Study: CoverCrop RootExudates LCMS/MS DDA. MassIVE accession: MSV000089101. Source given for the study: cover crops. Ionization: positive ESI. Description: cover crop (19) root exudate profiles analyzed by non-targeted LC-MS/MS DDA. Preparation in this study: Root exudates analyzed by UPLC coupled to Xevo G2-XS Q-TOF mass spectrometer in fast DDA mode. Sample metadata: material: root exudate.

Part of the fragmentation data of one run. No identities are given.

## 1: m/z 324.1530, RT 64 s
• 70.064/7
• 108.080/19
• 112.079/4
• 113.993/4
• 138.092/24
• 150.092/100
• 151.094/4
• 167.119/16
• 177.101/4
• 206.085/14
• 210.110/4
• 221.125/6
• 248.090/4
• 264.175/5

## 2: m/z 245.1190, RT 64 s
• 81.067/9
• 81.072/19
• 84.045/100
• 97.072/9
• 98.099/21
• 116.103/27
• 116.109/16
• 120.081/13
• 126.056/8
• 130.048/59
• 130.055/17
• 182.115/10
• 210.113/17
• 228.131/22

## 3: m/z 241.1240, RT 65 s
• 58.064/13
• 70.067/17
• 84.081/61
• 98.099/7
• 114.054/8
• 128.106/44
• 128.116/7
• 144.098/13
• 144.105/13
• 152.108/9
• 168.102/14
• 196.098/100
• 197.106/8
• 213.162/7

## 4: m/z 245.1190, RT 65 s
• 56.047/11
• 81.070/43
• 82.079/15
• 84.043/58
• 84.048/58
• 98.099/28
• 102.057/13
• 116.106/56
• 116.111/19
• 122.095/11
• 130.049/100
• 145.073/11
• 210.119/39
• 228.121/11

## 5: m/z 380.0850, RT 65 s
• 94.066/15
• 110.065/16
• 116.018/100
• 126.128/15
• 129.063/15
• 130.035/33
• 144.008/42
• 144.016/72
• 148.043/32
• 191.133/20
• 216.032/87
• 216.044/20
• 259.067/18
• 264.100/18

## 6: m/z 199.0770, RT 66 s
• 70.066/12
• 82.052/13
• 95.059/12
• 96.059/11
• 97.077/100
• 109.083/55
• 110.090/15
• 110.097/22
• 111.090/13
• 126.104/12
• 137.117/11
• 139.090/38
• 154.070/14
• 163.099/13

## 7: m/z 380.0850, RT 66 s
• 110.090/14
• 113.006/19
• 116.013/22
• 116.018/51
• 126.128/25
• 130.030/39
• 130.051/17
• 144.009/100
• 144.017/36
• 148.043/37
• 158.104/15
• 215.089/19
• 216.036/90
• 217.051/16

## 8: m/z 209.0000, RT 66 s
• 77.014/18
• 93.008/51
• 108.018/10
• 108.080/7
• 120.019/100
• 120.079/7
• 120.085/8
• 122.098/6
• 131.076/7
• 134.098/12
• 135.033/8
• 163.026/97
• 164.028/7
• 192.106/6

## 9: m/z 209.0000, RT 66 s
• 77.013/22
• 93.008/65
• 108.016/7
• 108.083/18
• 120.019/98
• 120.025/47
• 120.080/8
• 121.022/7
• 135.029/6
• 162.089/6
• 162.098/11
• 163.025/100
• 164.016/5
• 180.101/5

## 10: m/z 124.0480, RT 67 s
• 68.050/22
• 77.039/50
• 77.044/54
• 79.055/37
• 80.049/100
• 81.061/21
• 82.068/46
• 94.063/27
• 96.049/18
• 106.064/26
• 107.063/24
• 108.044/27
• 108.069/18
• 109.047/18

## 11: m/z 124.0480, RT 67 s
• 77.039/36
• 79.056/33
• 80.052/100
• 81.051/8
• 81.060/23
• 82.064/10
• 94.064/8
• 94.070/13
• 96.079/10
• 106.067/21
• 107.059/19
• 107.069/13
• 108.050/10
• 109.053/23

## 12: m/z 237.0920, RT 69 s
• 122.097/87
• 131.072/9
• 136.076/9
• 146.061/7
• 146.097/15
• 148.112/39
• 158.097/11
• 174.091/13
• 175.121/14
• 175.130/9
• 191.118/100
• 192.101/23
• 219.114/11
• 220.098/10

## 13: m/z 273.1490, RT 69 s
• 83.050/43
• 87.063/19
• 96.085/15
• 112.113/100
• 112.122/22
• 113.124/16
• 114.055/35
• 115.092/25
• 123.085/18
• 126.054/52
• 136.111/15
• 144.064/18
• 156.066/30
• 255.172/15

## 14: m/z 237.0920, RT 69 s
• 120.082/6
• 122.097/100
• 134.098/7
• 136.078/11
• 146.061/11
• 146.097/20
• 148.113/52
• 158.098/20
• 174.093/26
• 175.122/18
• 191.119/98
• 192.104/23
• 219.115/17
• 220.095/6

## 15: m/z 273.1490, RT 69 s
• 100.112/14
• 112.112/100
• 112.119/18
• 113.117/16
• 114.052/20
• 124.093/13
• 126.056/59
• 130.091/16
• 142.124/14
• 144.065/26
• 156.063/15
• 156.074/26
• 162.090/20
• 179.096/26

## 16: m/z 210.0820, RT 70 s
• 108.075/23
• 108.084/28
• 120.078/33
• 121.091/27
• 122.094/62
• 131.072/20
• 134.101/100
• 135.114/19
• 146.103/30
• 150.058/23
• 162.095/90
• 164.071/42
• 164.107/27
• 180.110/21

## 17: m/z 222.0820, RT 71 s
• 91.056/13
• 108.077/12
• 120.082/34
• 121.092/15
• 134.094/20
• 134.100/12
• 135.104/17
• 136.079/46
• 147.082/20
• 162.091/17
• 164.069/100
• 164.077/53
• 165.074/31
• 176.109/31

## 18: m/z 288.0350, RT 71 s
• 110.068/13
• 112.087/12
• 124.074/15
• 127.043/88
• 139.034/62
• 149.999/15
• 164.070/11
• 167.030/100
• 167.072/15
• 172.089/10
• 185.041/15
• 196.007/15
• 225.039/10
• 242.060/17

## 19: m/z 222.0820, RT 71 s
• 117.060/13
• 120.078/16
• 121.094/15
• 124.040/15
• 134.096/44
• 136.073/16
• 152.066/11
• 160.079/10
• 162.098/11
• 164.071/100
• 175.095/13
• 176.106/16
• 176.115/12
• 177.101/9

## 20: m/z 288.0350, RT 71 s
• 74.062/7
• 112.081/8
• 127.040/100
• 139.031/21
• 140.085/7
• 150.013/8
• 167.023/24
• 167.033/15
• 185.033/7
• 185.041/7
• 196.016/9
• 196.050/13
• 225.035/11
• 242.055/7

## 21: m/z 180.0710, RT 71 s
• 106.064/3
• 107.071/3
• 107.086/2
• 120.082/34
• 121.089/17
• 122.096/9
• 134.097/22
• 135.104/100
• 136.107/5
• 151.064/2
• 162.091/6
• 162.099/3

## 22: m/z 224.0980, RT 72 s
• 108.080/15
• 122.097/23
• 134.095/18
• 135.106/13
• 135.115/10
• 136.075/9
• 148.081/9
• 150.106/17
• 159.106/11
• 160.112/9
• 162.092/100
• 162.141/9
• 164.108/14
• 180.103/26

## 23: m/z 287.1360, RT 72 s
• 93.071/29
• 111.081/100
• 111.089/18
• 118.047/23
• 126.056/18
• 127.049/14
• 130.047/16
• 139.031/20
• 145.055/14
• 167.030/29
• 183.094/19
• 186.125/28
• 196.059/20
• 242.064/15

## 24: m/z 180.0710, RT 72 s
• 107.071/3
• 120.082/29
• 121.089/12
• 121.097/4
• 122.094/8
• 122.102/6
• 134.096/25
• 135.104/100
• 136.108/11
• 162.089/6
• 162.098/5

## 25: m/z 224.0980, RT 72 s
• 108.084/15
• 122.093/17
• 122.100/46
• 134.060/16
• 134.097/53
• 135.110/36
• 136.074/19
• 137.089/19
• 160.113/14
• 162.092/100
• 176.076/22
• 180.101/52
• 206.120/14
• 207.123/15

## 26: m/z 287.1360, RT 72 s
• 76.049/9
• 91.058/8
• 109.067/8
• 111.081/100
• 116.074/8
• 127.078/10
• 128.071/9
• 129.106/18
• 175.119/9
• 177.102/7
• 183.087/16
• 186.122/7
• 240.117/8
• 241.133/10

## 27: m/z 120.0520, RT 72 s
• 65.045/3
• 77.039/100
• 78.044/6
• 91.054/43
• 93.057/4
• 93.064/5
• 102.049/9
• 103.055/53
• 104.049/4
• 104.058/4
• 118.065/9

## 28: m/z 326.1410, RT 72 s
• 110.072/100
• 124.094/22
• 125.103/42
• 128.072/17
• 134.110/20
• 150.061/17
• 150.093/28
• 156.078/37
• 190.095/15
• 194.157/22
• 205.131/24
• 222.032/15
• 224.100/15
• 224.147/16

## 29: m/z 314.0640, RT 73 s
• 97.027/24
• 109.069/13
• 110.099/17
• 114.054/17
• 133.062/19
• 136.059/96
• 136.069/100
• 147.121/17
• 157.104/15
• 163.108/17
• 169.113/14
• 180.110/22
• 212.136/18
• 242.141/13

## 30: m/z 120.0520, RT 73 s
• 51.022/4
• 65.039/4
• 77.038/100
• 78.047/4
• 91.055/69
• 92.050/7
• 93.070/4
• 94.071/3
• 102.050/10
• 103.054/80
• 104.055/3
• 106.065/3
• 118.065/7
• 118.071/3

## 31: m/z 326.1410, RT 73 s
• 110.070/100
• 114.058/28
• 122.060/19
• 124.110/24
• 138.097/38
• 142.090/20
• 147.075/20
• 150.091/29
• 150.104/18
• 168.074/20
• 194.152/24
• 208.105/27
• 222.122/18
• 291.100/19

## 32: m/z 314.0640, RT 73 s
• 80.048/16
• 97.024/13
• 110.098/15
• 112.111/34
• 122.088/12
• 133.062/37
• 135.082/18
• 136.061/100
• 145.060/18
• 155.120/19
• 174.132/12
• 175.080/14
• 210.091/12
• 213.141/21

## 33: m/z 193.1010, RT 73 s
• 103.054/6
• 107.047/7
• 107.052/11
• 120.079/14
• 121.087/20
• 122.098/100
• 134.095/13
• 134.102/16
• 135.044/9
• 135.056/11
• 146.091/6
• 147.105/11
• 148.113/39
• 149.120/8

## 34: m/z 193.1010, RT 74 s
• 91.057/11
• 104.071/15
• 105.067/9
• 107.049/16
• 121.088/11
• 121.095/12
• 122.095/100
• 134.093/9
• 135.045/10
• 146.100/9
• 147.096/11
• 148.107/16
• 148.117/23
• 176.112/10

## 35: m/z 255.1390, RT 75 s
• 80.046/31
• 83.049/75
• 83.057/20
• 94.065/13
• 96.082/30
• 98.061/14
• 110.063/22
• 110.097/17
• 112.080/22
• 112.115/100
• 126.052/31
• 126.061/51
• 138.092/23
• 198.113/27

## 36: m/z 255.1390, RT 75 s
• 80.048/16
• 80.053/16
• 83.049/51
• 83.087/16
• 96.081/17
• 112.112/100
• 112.119/43
• 126.055/88
• 126.063/25
• 138.094/22
• 154.103/15
• 156.061/18
• 168.140/19
• 198.113/15

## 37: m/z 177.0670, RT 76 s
• 72.043/11
• 95.065/16
• 108.081/13
• 117.048/11
• 118.070/14
• 121.089/37
• 130.066/9
• 132.082/11
• 134.100/26
• 145.088/30
• 148.112/14
• 149.107/10
• 158.101/14
• 160.113/100

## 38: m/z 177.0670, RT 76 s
• 72.044/12
• 91.057/12
• 104.049/9
• 115.983/13
• 117.061/28
• 120.080/16
• 121.091/27
• 121.097/17
• 122.055/12
• 132.074/23
• 134.096/10
• 145.091/76
• 148.114/20
• 160.112/100

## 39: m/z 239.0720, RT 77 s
• 72.045/3
• 94.053/3
• 110.086/3
• 120.082/7
• 122.057/2
• 124.076/100
• 125.081/6
• 148.077/3
• 148.115/4
• 150.093/28
• 150.102/10
• 177.106/9
• 193.100/13
• 222.079/3

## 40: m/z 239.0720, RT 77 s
• 124.077/100
• 125.076/4
• 136.077/6
• 148.075/6
• 150.091/38
• 150.100/14
• 151.096/6
• 176.069/6
• 177.101/5
• 180.106/7
• 193.097/27
• 194.082/6
• 221.089/4
• 222.076/14

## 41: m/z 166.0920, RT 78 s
• 77.039/3
• 79.053/3
• 103.055/13
• 106.065/4
• 107.073/3
• 120.082/13
• 121.090/2
• 122.096/100
• 123.102/5

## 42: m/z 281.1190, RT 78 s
• 60.086/4
• 107.050/8
• 107.056/4
• 132.066/20
• 133.064/7
• 134.060/85
• 135.065/8
• 147.045/5
• 148.077/8
• 160.059/4
• 176.074/13
• 176.083/3
• 235.145/100
• 236.149/15

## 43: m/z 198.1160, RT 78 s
• 77.040/16
• 81.076/23
• 83.061/53
• 94.075/16
• 105.070/18
• 107.073/30
• 109.080/28
• 110.099/15
• 121.100/31
• 122.095/79
• 122.101/17
• 123.080/100
• 124.071/17
• 124.085/20

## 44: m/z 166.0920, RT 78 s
• 77.040/5
• 79.054/3
• 91.055/2
• 93.069/2
• 103.054/13
• 103.061/4
• 104.060/3
• 106.065/4
• 107.074/4
• 120.080/17
• 121.090/4
• 122.097/100
• 123.100/6

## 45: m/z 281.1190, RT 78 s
• 88.040/4
• 107.049/7
• 131.050/5
• 132.065/24
• 133.064/8
• 134.061/98
• 135.065/7
• 147.041/5
• 148.076/8
• 149.078/4
• 160.061/4
• 176.070/17
• 235.145/100
• 236.147/20

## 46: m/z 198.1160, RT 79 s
• 77.039/26
• 95.064/18
• 98.096/15
• 105.068/21
• 107.025/17
• 109.077/45
• 110.104/26
• 121.103/22
• 122.096/100
• 123.078/38
• 123.084/46
• 124.078/18
• 141.893/18
• 152.090/15

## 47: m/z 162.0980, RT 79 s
• 77.039/8
• 77.049/11
• 81.046/18
• 92.049/8
• 92.054/12
• 107.071/8
• 118.071/12
• 121.090/40
• 131.070/16
• 131.076/14
• 132.080/11
• 146.097/100
• 147.103/32
• 160.111/7

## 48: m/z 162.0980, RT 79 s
• 68.058/5
• 84.962/7
• 117.059/15
• 120.086/17
• 121.087/29
• 131.069/6
• 131.076/13
• 132.083/8
• 134.097/15
• 135.096/13
• 146.098/100
• 147.096/14
• 147.103/16
• 160.116/5

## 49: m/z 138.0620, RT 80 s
• 77.038/20
• 80.056/12
• 91.057/11
• 93.071/13
• 94.066/100
• 94.072/25
• 95.067/16
• 95.075/52
• 96.083/19
• 108.079/10
• 108.086/16
• 120.088/17
• 121.096/9
• 123.068/15

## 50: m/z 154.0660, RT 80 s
• 70.064/40
• 80.975/7
• 91.053/15
• 92.049/21
• 93.055/22
• 95.061/9
• 96.085/8
• 108.046/12
• 108.082/43
• 112.076/100
• 112.083/24
• 113.080/9
• 123.090/7
• 124.071/9

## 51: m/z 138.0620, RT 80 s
• 77.037/19
• 77.044/11
• 80.050/18
• 81.062/20
• 81.068/9
• 91.053/22
• 92.057/8
• 93.063/10
• 93.069/32
• 94.066/100
• 95.073/75
• 108.078/26
• 108.085/25
• 136.077/14

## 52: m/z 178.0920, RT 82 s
• 121.090/30
• 122.096/10
• 134.096/3
• 144.079/6
• 144.086/4
• 145.089/58
• 146.094/7
• 158.097/2
• 160.112/100
• 161.115/10

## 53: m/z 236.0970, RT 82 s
• 91.055/18
• 106.036/12
• 108.084/7
• 122.096/17
• 122.109/19
• 122.976/11
• 136.110/14
• 140.078/8
• 148.114/16
• 149.113/8
• 152.081/14
• 178.089/100
• 178.098/24
• 219.113/13

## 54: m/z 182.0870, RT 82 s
• 94.063/13
• 94.071/17
• 109.077/18
• 122.098/75
• 122.105/12
• 123.102/15
• 124.110/12
• 124.120/11
• 135.102/25
• 136.078/16
• 136.114/14
• 137.092/14
• 137.104/12
• 138.092/100

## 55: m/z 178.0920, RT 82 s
• 120.080/2
• 121.090/21
• 122.097/10
• 130.066/3
• 144.081/6
• 145.089/69
• 146.095/5
• 160.112/100
• 161.112/6
• 161.120/4

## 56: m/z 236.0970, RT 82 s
• 113.066/11
• 120.079/15
• 121.091/13
• 122.098/21
• 122.107/8
• 123.067/8
• 132.079/10
• 146.098/11
• 171.916/8
• 176.110/10
• 178.088/100
• 178.099/19
• 191.115/16
• 191.126/9

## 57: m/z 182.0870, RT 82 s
• 91.053/7
• 93.070/7
• 94.067/7
• 97.077/15
• 107.072/10
• 120.082/13
• 122.097/72
• 122.104/27
• 124.115/18
• 134.099/7
• 136.079/18
• 136.107/7
• 138.092/100
• 139.096/7

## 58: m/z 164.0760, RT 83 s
• 77.041/11
• 79.058/6
• 91.052/7
• 106.063/12
• 106.070/12
• 107.066/4
• 107.072/4
• 118.066/3
• 119.070/4
• 120.080/9
• 121.089/5
• 134.098/100
• 135.098/14
• 135.106/8

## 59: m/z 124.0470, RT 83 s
• 68.016/6
• 77.034/25
• 77.041/51
• 78.030/6
• 78.039/10
• 79.056/36
• 80.050/100
• 81.053/17
• 94.065/33
• 96.072/8
• 97.062/6
• 106.063/28
• 109.053/6
• 110.039/6

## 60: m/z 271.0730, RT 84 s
• 102.060/5
• 109.065/100
• 110.071/11
• 112.117/15
• 118.090/7
• 126.066/28
• 151.102/6
• 152.046/6
• 160.075/11
• 170.058/30
• 170.093/4
• 196.061/5
• 238.102/5
• 253.123/4

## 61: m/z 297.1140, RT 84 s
• 107.093/11
• 119.053/14
• 122.074/14
• 122.099/16
• 123.042/23
• 123.050/14
• 132.047/20
• 144.070/10
• 150.056/44
• 165.096/11
• 166.127/11
• 224.129/14
• 251.139/100
• 252.147/20

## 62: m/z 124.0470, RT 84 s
• 77.039/100
• 78.039/8
• 79.051/21
• 79.056/9
• 80.051/62
• 81.052/11
• 81.059/27
• 81.065/7
• 83.085/7
• 91.060/7
• 94.065/8
• 95.062/13
• 106.065/17
• 108.046/8

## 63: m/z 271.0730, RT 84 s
• 81.045/7
• 82.054/16
• 109.065/100
• 111.019/6
• 112.113/7
• 123.045/7
• 126.073/6
• 140.074/5
• 150.067/8
• 151.104/5
• 170.056/37
• 189.093/8
• 212.126/5
• 220.099/6

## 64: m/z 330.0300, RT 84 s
• 69.037/6
• 100.112/12
• 102.054/8
• 123.052/7
• 129.105/11
• 136.062/100
• 139.093/13
• 142.100/7
• 146.093/8
• 147.084/8
• 168.111/7
• 184.024/7
• 202.101/6
• 313.222/14

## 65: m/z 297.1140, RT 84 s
• 97.080/14
• 109.072/23
• 122.072/13
• 124.091/19
• 126.056/15
• 140.007/21
• 146.056/16
• 149.056/18
• 150.052/23
• 150.060/15
• 167.058/21
• 195.080/13
• 220.136/15
• 251.141/100

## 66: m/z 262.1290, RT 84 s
• 84.053/13
• 97.028/20
• 98.055/11
• 99.048/14
• 115.037/16
• 116.069/12
• 130.050/19
• 144.061/22
• 147.093/20
• 176.112/12
• 226.132/17
• 226.146/27
• 244.158/100
• 245.099/22

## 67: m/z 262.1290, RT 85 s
• 83.092/16
• 85.026/12
• 97.027/9
• 98.100/19
• 112.111/13
• 120.081/13
• 121.098/13
• 126.059/18
• 130.053/14
• 144.065/19
• 147.074/19
• 160.098/10
• 226.150/14
• 244.157/100

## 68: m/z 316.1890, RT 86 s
• 70.067/39
• 100.114/100
• 112.075/25
• 112.080/11
• 125.063/11
• 126.069/21
• 153.023/18
• 157.103/12
• 175.111/28
• 177.098/14
• 177.138/17
• 178.129/15
• 213.106/15
• 253.127/11

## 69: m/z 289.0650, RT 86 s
• 69.026/5
• 85.032/12
• 125.034/5
• 127.038/100
• 128.109/5
• 138.128/5
• 147.055/7
• 156.115/6
• 167.074/6
• 181.063/10
• 197.121/5
• 216.077/5
• 258.223/8
• 271.173/8

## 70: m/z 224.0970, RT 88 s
• 120.082/3
• 121.089/4
• 122.097/71
• 123.099/6
• 134.097/44
• 135.104/13
• 135.111/6
• 136.114/4
• 162.092/100
• 163.093/5
• 164.107/19
• 165.105/4
• 180.102/58
• 181.105/4

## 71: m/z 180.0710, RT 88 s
• 106.068/61
• 106.073/16
• 118.062/17
• 120.085/20
• 122.097/15
• 134.094/83
• 134.101/61
• 135.100/100
• 135.111/46
• 136.110/18
• 151.062/24
• 162.098/56
• 164.069/14
• 164.078/25

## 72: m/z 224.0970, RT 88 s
• 85.031/3
• 106.065/4
• 120.083/3
• 122.096/60
• 123.097/3
• 134.096/34
• 135.104/13
• 135.115/2
• 160.126/2
• 162.092/100
• 163.092/6
• 164.107/16
• 180.102/52
• 181.107/5

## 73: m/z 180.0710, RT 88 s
• 79.056/11
• 91.061/24
• 106.064/18
• 117.079/14
• 119.075/12
• 120.083/20
• 121.077/14
• 121.090/20
• 131.071/12
• 134.098/93
• 135.106/100
• 151.064/41
• 162.090/28
• 164.071/15

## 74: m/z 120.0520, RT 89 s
• 65.038/9
• 77.038/100
• 77.043/91
• 78.042/11
• 91.052/43
• 92.050/7
• 93.075/8
• 103.051/69
• 103.057/91
• 104.048/9
• 104.057/9
• 104.064/27
• 107.072/7
• 118.070/7

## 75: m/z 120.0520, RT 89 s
• 65.042/6
• 77.040/100
• 78.039/3
• 78.043/7
• 91.055/41
• 91.062/10
• 92.062/3
• 101.042/7
• 102.046/14
• 103.055/58
• 104.051/3
• 104.060/16
• 118.064/3
• 118.073/6

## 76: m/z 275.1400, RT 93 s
• 99.078/60
• 99.086/56
• 104.112/18
• 108.085/8
• 112.089/11
• 122.064/8
• 142.096/100
• 144.061/21
• 160.073/16
• 164.974/10
• 165.103/9
• 187.062/13
• 203.135/10
• 243.146/21

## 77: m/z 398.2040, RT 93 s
• 121.062/9
• 126.071/10
• 145.059/12
• 156.082/11
• 164.113/9
• 170.944/15
• 189.055/16
• 222.106/9
• 234.160/10
• 252.994/26
• 253.006/31
• 254.158/11
• 256.085/10
• 281.151/100

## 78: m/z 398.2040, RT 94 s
• 100.115/30
• 171.118/9
• 193.042/9
• 193.135/9
• 196.148/8
• 222.120/14
• 225.054/11
• 235.148/18
• 253.003/37
• 281.144/33
• 281.158/100
• 281.170/36
• 282.155/15
• 283.075/12

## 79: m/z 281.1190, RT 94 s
• 60.081/2
• 105.071/3
• 107.049/11
• 133.066/9
• 134.060/100
• 135.065/4
• 147.044/3
• 148.075/9
• 148.115/2
• 176.070/12
• 235.144/100
• 236.143/8
• 236.155/6

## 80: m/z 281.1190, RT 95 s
• 105.070/2
• 107.050/10
• 133.064/8
• 134.060/98
• 135.063/5
• 147.045/4
• 148.077/8
• 176.070/10
• 235.144/100
• 236.145/7
• 236.154/3

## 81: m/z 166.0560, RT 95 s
• 77.039/20
• 79.053/3
• 79.058/8
• 84.960/6
• 91.054/15
• 93.070/7
• 103.055/89
• 104.057/8
• 118.070/4
• 119.078/3
• 120.081/100
• 121.085/11
• 121.094/5
• 122.098/3

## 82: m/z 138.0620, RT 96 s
• 67.054/7
• 77.038/7
• 80.050/12
• 91.054/17
• 94.066/100
• 95.072/69
• 96.077/8
• 108.080/17
• 108.087/14
• 110.096/6
• 120.083/10
• 122.057/6
• 122.063/8
• 123.068/18

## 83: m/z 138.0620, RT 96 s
• 77.037/13
• 80.045/9
• 81.059/7
• 91.053/14
• 93.073/13
• 94.066/100
• 95.069/29
• 95.075/25
• 96.081/13
• 108.080/23
• 108.089/7
• 109.082/7
• 110.096/8
• 122.059/11

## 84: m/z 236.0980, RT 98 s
• 106.070/9
• 107.077/19
• 120.087/6
• 121.089/7
• 124.118/6
• 132.083/8
• 134.058/10
• 136.073/11
• 152.070/26
• 160.067/7
• 174.095/6
• 174.105/10
• 178.086/100
• 179.088/9

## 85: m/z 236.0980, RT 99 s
• 80.058/16
• 108.078/9
• 117.057/15
• 131.056/11
• 132.081/18
• 138.059/16
• 146.100/15
• 152.071/48
• 152.079/11
• 160.077/17
• 162.097/10
• 178.085/100
• 179.096/17
• 192.100/12

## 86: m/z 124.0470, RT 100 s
• 67.045/11
• 77.040/31
• 78.037/10
• 79.051/8
• 79.056/9
• 80.051/100
• 81.054/12
• 81.059/28
• 94.066/44
• 95.075/13
• 108.044/27
• 108.078/7
• 109.053/22
• 109.079/7

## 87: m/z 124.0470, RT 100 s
• 77.039/21
• 79.053/8
• 80.050/100
• 81.041/5
• 81.055/33
• 81.061/25
• 94.066/24
• 94.071/6
• 96.079/8
• 96.084/13
• 106.066/9
• 108.045/17
• 108.056/5
• 109.060/4

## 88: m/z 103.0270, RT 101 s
• 51.022/9
• 77.035/42
• 77.042/100
• 78.036/9
• 78.040/4
• 78.049/6

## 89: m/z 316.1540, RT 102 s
• 102.056/15
• 109.069/11
• 112.113/100
• 112.123/23
• 114.052/13
• 140.140/28
• 145.065/17
• 155.064/12
• 158.079/12
• 173.056/12
• 184.141/17
• 204.120/16
• 217.111/14
• 243.129/13

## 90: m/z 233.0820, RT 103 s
• 56.047/23
• 98.062/28
• 99.049/20
• 102.054/17
• 108.081/18
• 108.086/23
• 109.065/18
• 114.053/34
• 114.061/100
• 130.077/15
• 134.095/23
• 176.069/17
• 190.081/15
• 216.151/28

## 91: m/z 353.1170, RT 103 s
• 130.052/17
• 140.074/17
• 145.080/16
• 148.078/16
• 148.114/34
• 161.063/17
• 170.073/42
• 172.083/24
• 173.093/21
• 216.080/15
• 234.092/100
• 234.109/25
• 252.098/16
• 264.148/17
